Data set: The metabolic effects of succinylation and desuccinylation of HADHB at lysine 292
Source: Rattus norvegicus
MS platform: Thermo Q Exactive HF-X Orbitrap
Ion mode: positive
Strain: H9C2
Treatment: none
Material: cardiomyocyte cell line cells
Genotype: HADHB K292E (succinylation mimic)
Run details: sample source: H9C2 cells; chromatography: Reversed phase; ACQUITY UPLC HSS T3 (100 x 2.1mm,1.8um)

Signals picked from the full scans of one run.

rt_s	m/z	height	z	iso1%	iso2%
60	170.042	5.5e6	-	-	-
60	131.118	3.1e6	-	-	-
60	311.984	2.8e6	-	-	-
60	396.765	2.7e6	-	-	-
60	320.819	1.4e6	-	-	-
60	115.087	1.0e6	-	-	-
60	274.839	1.8e6	-	-	-
60	374.781	1.8e6	-	-	-
60	438.780	1.2e6	-	-	-
60	204.087	1.2e6	-	-	-
60	496.739	1.2e6	-	-	-
60	144.102	7.6e5	-	-	-
61	131.011	4.7e6	-	-	-
61	167.093	2.0e6	-	-	-
61	276.837	1.5e6	-	-	-
61	378.825	1.3e6	-	-	-
61	356.775	1.3e6	-	-	-
61	354.780	1.2e6	-	-	-
61	402.804	1.1e6	-	-	-
61	576.682	1.1e6	-	-	-
61	472.694	1.1e6	-	-	-
61	422.788	9.5e5	-	-	-
61	480.747	9.0e5	-	-	-
61	95.061	7.7e5	-	-	-
61	450.712	7.5e5	-	-	-
61	251.000	7.3e5	-	-	-
62	454.725	1.9e6	-	-	-
62	514.676	1.4e6	-	-	-
62	108.045	1.2e6	-	-	-
62	436.782	1.2e6	-	-	-
62	432.742	1.1e6	-	-	-
62	120.081	1.1e6	-	-	-
62	460.763	1.0e6	-	-	-
62	593.157	1.0e6	-	-	-
62	217.180	9.5e5	-	-	-
62	105.070	9.0e5	-	-	-
62	364.830	9.0e5	-	-	-
62	205.086	8.1e5	-	-	-
62	516.719	7.8e5	-	-	-
62	215.126	6.7e5	-	-	-
63	144.066	1.8e6	-	-	-
63	520.140	1.3e6	-	-	-
63	291.253	1.3e6	-	-	-
63	429.089	1.1e6	-	-	-
63	332.797	9.5e5	-	-	-
63	151.097	8.7e5	-	-	-
63	125.060	8.2e5	-	-	-
63	506.624	7.6e5	-	-	-
63	458.764	7.6e5	-	-	-
63	474.691	7.5e5	-	-	-
63	187.065	7.3e5	-	-	-
63	143.034	1.5e6	-	-	-
63	335.278	1.1e6	-	-	-
63	518.717	1.0e6	-	-	-
63	334.795	8.0e5	-	-	-
64	146.093	1.3e6	-	-	-
64	174.149	1.2e6	-	-	-
64	113.096	1.1e6	-	-	-
64	482.744	7.7e5	-	-	-
64	185.154	7.5e5	-	-	-
65	129.102	4.4e6	-	-	-
65	102.092	4.1e6	-	-	-
65	266.075	3.5e6	-	-	-
65	446.120	2.4e6	-	-	-
65	194.139	1.6e6	-	-	-
65	171.138	1.2e6	-	-	-
65	288.203	1.2e6	-	-	-
65	115.095	1.1e6	-	-	-
65	123.081	1.1e6	-	-	-
65	96.045	9.6e5	-	-	-
65	133.065	7.5e5	-	-	-
65	256.264	6.8e5	-	-	-
65	275.027	5.5e6	-	-	-
65	140.068	3.7e6	-	-	-
65	223.064	3.1e6	-	-	-
65	113.060	2.9e6	-	-	-
65	111.081	2.8e6	-	-	-
65	206.040	2.7e6	-	-	-
65	355.071	2.2e6	-	-	-
65	164.137	2.1e6	-	-	-
65	127.076	2.1e6	-	-	-
65	127.112	2.0e6	-	-	-
65	125.096	2.0e6	-	-	-
65	202.181	2.0e6	-	-	-
65	89.060	1.9e6	-	-	-
65	116.107	1.7e6	-	-	-
65	331.002	1.6e6	-	-	-
65	277.023	1.6e6	-	-	-
65	135.117	1.4e6	-	-	-
65	332.986	1.4e6	-	-	-
65	220.009	1.3e6	-	-	-
65	282.010	1.3e6	-	-	-
65	447.118	1.3e6	-	-	-
65	344.845	1.3e6	-	-	-
65	111.092	1.2e6	-	-	-
65	139.076	1.2e6	-	-	-
65	121.101	1.1e6	-	-	-
65	256.081	1.1e6	-	-	-
65	392.940	1.1e6	-	-	-
65	122.061	9.8e5	-	-	-
65	181.071	9.6e5	-	-	-
65	306.871	8.4e5	-	-	-
65	121.028	8.1e5	-	-	-
65	75.058	7.9e5	-	-	-
65	197.079	7.8e5	-	-	-
66	94.066	9.3e6	1	7	-
66	127.039	8.8e6	-	-	-
66	183.081	8.1e6	-	-	-
66	233.042	6.9e6	-	-	-
66	212.113	6.8e6	-	-	-
66	101.060	6.5e6	-	-	-
66	115.076	6.2e6	-	-	-
66	411.147	4.8e6	-	-	-
66	184.059	4.5e6	-	-	-
66	109.102	4.4e6	-	-	-
66	342.848	4.2e6	-	-	-
66	97.029	4.1e6	-	-	-
66	158.154	3.9e6	-	-	-
66	95.086	3.8e6	-	-	-
66	79.022	3.6e6	-	-	-
66	205.143	3.4e6	-	-	-
66	99.045	3.3e6	-	-	-
66	111.117	3.3e6	-	-	-
66	199.169	3.2e6	-	-	-
66	143.107	3.0e6	-	-	-
66	280.163	2.5e6	-	-	-
66	155.107	2.5e6	-	-	-
66	128.143	2.4e6	-	-	-
66	519.137	2.3e6	-	-	-
66	141.091	2.2e6	-	-	-
66	157.122	1.8e6	-	-	-
66	169.122	1.8e6	-	-	-
66	135.081	1.7e6	-	-	-
66	93.070	1.6e6	-	-	-
66	116.995	1.5e6	-	-	-
66	220.118	1.3e6	-	-	-
66	161.096	1.2e6	-	-	-
66	394.986	1.2e6	-	-	-
66	299.062	1.1e6	-	-	-
66	215.164	1.1e6	-	-	-
66	312.958	9.1e5	-	-	-
66	109.029	8.8e5	-	-	-
66	139.050	7.3e5	-	-	-
67	75.064	8.2e6	-	-	-
67	85.029	7.3e6	-	-	-
67	320.866	7.3e6	-	-	-
67	87.045	7.2e6	-	-	-
67	197.041	5.3e6	-	-	-
67	337.028	5.2e6	-	-	-
67	404.848	4.3e6	-	-	-
67	284.889	4.1e6	-	-	-
67	224.128	3.4e6	-	-	-
67	278.881	3.3e6	-	-	-
67	81.070	3.3e6	-	-	-
67	240.926	3.1e6	-	-	-
67	371.101	3.1e6	-	-	-
67	99.081	2.9e6	-	-	-
67	137.132	2.9e6	-	-	-
67	125.021	2.3e6	-	-	-
67	122.097	2.1e6	-	-	-
67	317.001	2.0e6	-	-	-
67	111.045	1.5e6	-	-	-
67	372.102	1.5e6	-	-	-
67	261.037	1.5e6	-	-	-
67	196.962	1.4e6	-	-	-
67	161.081	1.2e6	-	-	-
67	113.964	1.1e6	-	-	-
67	133.086	1.0e6	-	-	-
67	374.959	9.9e5	-	-	-
67	195.123	8.5e5	-	-	-
68	172.040	8.2e6	-	-	-
68	374.038	7.0e6	-	-	-
68	445.120	5.2e6	-	-	-
68	96.042	4.5e6	-	-	-
68	205.438	2.4e6	-	-	-
68	269.074	2.0e6	-	-	-
69	450.019	9.8e6	-	-	-
69	226.045	8.9e6	-	-	-
69	244.093	5.3e6	-	-	-
69	138.046	4.8e6	-	-	-
69	241.024	4.8e6	-	-	-
69	370.052	9.5e6	-	-	-
69	215.016	8.5e6	-	-	-
69	121.065	8.1e6	-	-	-
69	152.032	7.4e6	-	-	-
69	168.066	6.9e6	-	-	-
69	231.084	6.9e6	-	-	-
69	223.034	5.4e6	-	-	-
69	233.150	5.0e6	-	-	-
69	193.108	4.9e6	-	-	-
69	245.077	4.6e6	-	-	-
69	139.112	4.2e6	-	-	-
69	174.039	3.7e6	-	-	-
69	85.065	3.4e6	-	-	-
70	208.063	7.4e6	-	-	-
70	118.065	5.6e6	-	-	-
70	129.053	4.9e6	-	-	-
70	87.094	4.5e6	-	-	-
70	109.065	3.9e6	-	-	-
70	387.017	3.7e6	-	-	-
